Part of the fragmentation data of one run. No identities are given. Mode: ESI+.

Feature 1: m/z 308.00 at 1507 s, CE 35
Product m/z = 175.05 180.06 201.98 208.08 209.16 216.11 223.02 238.06 244.05 245.13 265.97 279.98
norm. int. = 87 35 281 68 106 29 23 26 858 121 531 999

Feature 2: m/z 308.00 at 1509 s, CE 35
Product m/z = 175.09 179.99 201.99 208.10 209.18 216.15 223.04 237.97 244.05 245.05 265.95 280.03
norm. int. = 81 35 291 78 93 26 21 31 881 134 500 999

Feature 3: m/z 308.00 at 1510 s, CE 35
Product m/z = 174.99 180.21 201.96 208.11 209.15 215.99 223.05 238.07 244.07 245.07 265.94 279.99
norm. int. = 87 26 294 70 92 25 21 31 852 127 551 999

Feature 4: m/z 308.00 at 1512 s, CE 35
Product m/z = 175.04 180.15 201.99 208.07 209.16 216.15 223.07 237.97 244.05 245.12 265.95 280.01
norm. int. = 101 32 268 73 85 23 24 31 848 124 512 999

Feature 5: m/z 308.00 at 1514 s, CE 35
Product m/z = 175.09 180.11 202.01 208.08 209.07 216.16 223.04 238.06 244.05 245.13 266.03 280.02
norm. int. = 81 31 304 76 98 24 29 37 901 128 539 999

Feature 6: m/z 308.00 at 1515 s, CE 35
Product m/z = 174.95 180.16 202.01 208.08 209.18 216.06 237.96 244.06 245.15 265.97 280.02
norm. int. = 87 28 294 78 91 26 32 906 117 538 999

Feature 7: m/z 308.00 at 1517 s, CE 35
Product m/z = 175.00 180.09 202.05 208.05 209.10 216.07 238.03 244.01 245.05 265.96 280.01
norm. int. = 87 30 290 75 78 23 32 860 112 536 999

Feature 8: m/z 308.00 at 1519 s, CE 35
Product m/z = 175.03 180.08 202.06 208.07 209.10 216.04 223.06 238.04 244.07 245.06 265.94 280.01
norm. int. = 85 34 292 69 86 22 26 25 835 134 553 999

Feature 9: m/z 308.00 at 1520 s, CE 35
Product m/z = 175.00 180.04 202.01 208.08 209.16 216.01 222.94 238.07 244.04 245.13 265.97 280.00
norm. int. = 83 35 273 78 95 21 20 29 872 114 544 999

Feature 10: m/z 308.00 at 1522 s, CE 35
Product m/z = 175.00 180.04 202.00 208.06 209.08 216.14 238.03 244.06 245.06 265.94 279.99
norm. int. = 76 33 270 66 87 21 21 851 112 509 999

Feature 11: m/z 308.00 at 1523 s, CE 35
Product m/z = 175.06 180.15 202.04 208.09 209.17 216.08 222.97 238.04 244.07 245.09 265.93 280.00
norm. int. = 92 37 299 80 95 29 21 27 880 124 510 999

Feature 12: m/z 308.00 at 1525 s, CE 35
Product m/z = 174.99 180.06 202.01 208.13 209.12 215.99 238.04 244.05 245.06 265.95 280.01
norm. int. = 95 32 288 80 91 25 29 909 128 542 999

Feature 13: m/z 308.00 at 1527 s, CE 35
Product m/z = 175.08 180.17 202.00 208.13 209.15 216.10 223.03 238.07 244.04 245.13 265.96 279.99
norm. int. = 79 26 277 70 88 22 26 28 915 132 551 999

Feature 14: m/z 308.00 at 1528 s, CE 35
Product m/z = 175.02 180.17 202.06 208.07 209.07 216.05 223.05 238.06 244.05 245.04 265.97 280.01
norm. int. = 93 31 290 74 99 26 23 26 924 131 554 999

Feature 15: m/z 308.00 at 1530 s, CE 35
Product m/z = 175.07 180.01 202.01 208.07 209.13 216.13 223.01 238.03 244.04 245.13 266.01 280.00
norm. int. = 96 30 297 77 90 22 25 24 885 136 505 999

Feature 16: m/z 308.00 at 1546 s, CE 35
Product m/z = 175.02 180.19 201.98 208.06 209.08 216.07 238.00 244.06 245.11 265.96 279.99
norm. int. = 81 31 271 83 89 25 25 868 127 521 999

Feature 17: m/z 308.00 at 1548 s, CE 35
Product m/z = 175.06 180.07 202.01 208.10 209.08 223.05 238.00 244.05 245.07 265.96 280.02
norm. int. = 79 32 274 73 82 21 31 887 124 541 999

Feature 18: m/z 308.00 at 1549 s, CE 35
Product m/z = 175.09 180.14 202.06 208.08 209.19 216.09 222.93 238.02 244.03 245.14 265.94 280.01
norm. int. = 78 38 285 77 88 21 22 34 858 125 541 999

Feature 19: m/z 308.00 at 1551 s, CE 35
Product m/z = 174.94 180.14 202.01 208.08 209.09 216.16 238.09 244.04 245.14 265.97 280.01
norm. int. = 91 30 300 73 82 29 35 878 125 532 999

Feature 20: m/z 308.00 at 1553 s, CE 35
Product m/z = 174.97 180.09 202.00 208.09 209.18 216.10 238.09 244.05 245.05 265.96 280.03
norm. int. = 95 34 295 72 84 27 35 868 131 526 999

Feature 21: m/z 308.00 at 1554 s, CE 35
Product m/z = 175.03 180.04 201.99 208.07 209.08 216.01 222.92 237.99 244.05 245.05 265.96 280.07
norm. int. = 96 39 268 68 88 26 21 34 860 122 536 999

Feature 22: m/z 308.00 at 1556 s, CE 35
Product m/z = 174.99 180.10 202.00 208.08 209.16 216.06 223.01 237.99 244.05 245.06 265.97 280.00
norm. int. = 90 30 292 85 101 25 23 27 905 135 556 999

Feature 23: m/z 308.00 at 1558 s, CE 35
Product m/z = 175.02 180.09 201.98 208.07 209.07 216.13 223.04 238.01 244.05 245.12 265.95 280.03
norm. int. = 88 32 293 76 84 22 24 34 899 104 508 999

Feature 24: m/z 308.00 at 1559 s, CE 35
Product m/z = 175.09 180.14 201.98 208.08 209.13 216.02 222.97 237.99 244.07 245.05 265.92 280.00
norm. int. = 94 32 271 73 96 27 22 28 907 131 538 999

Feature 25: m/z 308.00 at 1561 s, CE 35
Product m/z = 174.96 180.06 202.06 208.08 209.11 216.11 223.02 238.01 244.05 245.08 265.93 279.99
norm. int. = 90 27 297 78 90 21 25 32 931 121 538 999

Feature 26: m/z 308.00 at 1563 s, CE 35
Product m/z = 175.03 180.18 202.00 208.09 209.07 215.97 223.02 237.91 244.05 245.08 265.95 280.02
norm. int. = 97 34 281 78 89 22 24 26 899 116 539 999

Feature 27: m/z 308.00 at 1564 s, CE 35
Product m/z = 175.08 180.03 201.99 208.10 209.17 222.96 238.07 244.05 245.12 265.96 279.99
norm. int. = 74 34 272 77 89 27 24 867 123 539 999

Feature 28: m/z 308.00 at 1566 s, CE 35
Product m/z = 175.05 180.06 201.99 208.11 209.11 222.99 238.06 244.03 245.09 266.02 279.99
norm. int. = 91 35 276 81 93 24 31 856 122 518 999

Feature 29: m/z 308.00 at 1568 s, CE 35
Product m/z = 174.96 180.15 201.98 208.08 209.14 216.06 222.96 238.01 244.05 245.13 265.94 280.02
norm. int. = 81 30 280 74 91 25 23 28 878 137 538 999

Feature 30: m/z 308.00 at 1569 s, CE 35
Product m/z = 174.98 180.15 201.99 208.05 209.14 216.13 223.05 237.99 244.05 245.02 265.94 280.00
norm. int. = 94 36 303 61 92 31 24 29 878 119 558 999

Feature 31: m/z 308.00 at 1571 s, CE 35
Product m/z = 175.00 180.17 201.96 208.10 209.18 216.15 222.99 238.07 244.05 245.05 265.94 280.02
norm. int. = 86 31 278 75 97 24 22 32 863 114 516 999

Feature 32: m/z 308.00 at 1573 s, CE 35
Product m/z = 174.99 180.03 202.02 208.06 209.19 216.07 223.03 238.01 244.04 245.14 265.96 280.04
norm. int. = 87 30 309 73 97 25 21 34 941 116 538 999

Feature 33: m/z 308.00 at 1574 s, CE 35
Product m/z = 175.09 180.15 202.02 208.09 209.10 216.03 223.05 237.98 244.05 245.11 265.97 280.01
norm. int. = 89 32 291 80 93 21 22 34 868 124 521 999

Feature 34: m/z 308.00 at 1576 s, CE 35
Product m/z = 174.99 180.04 202.08 208.08 209.08 222.97 238.04 244.05 245.05 265.93 279.99
norm. int. = 95 40 290 73 90 20 24 855 110 552 999

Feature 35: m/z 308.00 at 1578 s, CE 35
Product m/z = 175.00 180.01 202.10 208.07 209.07 216.13 223.05 238.05 244.05 245.06 266.03 280.09
norm. int. = 82 32 278 65 86 24 22 24 866 109 511 999

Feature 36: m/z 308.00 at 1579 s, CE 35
Product m/z = 175.00 180.14 201.98 208.07 209.11 216.14 222.97 237.99 244.06 245.14 265.95 280.00
norm. int. = 97 36 280 77 91 24 22 33 901 122 525 999

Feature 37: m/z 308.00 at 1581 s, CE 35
Product m/z = 175.03 180.16 201.99 208.08 209.10 216.07 223.06 238.10 244.06 245.06 265.94 279.99
norm. int. = 83 29 283 85 90 29 22 29 893 117 522 999

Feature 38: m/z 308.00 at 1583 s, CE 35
Product m/z = 175.07 180.10 201.98 208.11 209.16 216.12 237.95 244.07 245.13 265.97 280.01
norm. int. = 89 31 280 76 95 25 27 881 124 544 999

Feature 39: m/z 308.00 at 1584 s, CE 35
Product m/z = 175.00 180.05 201.97 208.11 209.18 216.05 223.10 238.06 244.04 245.08 265.92 280.05
norm. int. = 90 33 294 69 91 23 22 30 906 127 509 999

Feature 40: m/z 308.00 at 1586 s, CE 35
Product m/z = 175.08 180.07 201.99 208.04 209.17 216.13 223.03 237.97 244.05 245.09 266.00 280.04
norm. int. = 78 32 291 67 94 24 25 21 901 117 527 999

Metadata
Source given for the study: Jatropha curcas
MS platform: LTQ-FT (Thermo Fisher Scientific)
Run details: organism: Jatropha curcas; isolate: KDRI2022_MSR1_SSP003; tissue: leaf
Dataset: Jatropha curcas leaf metabolite analysis
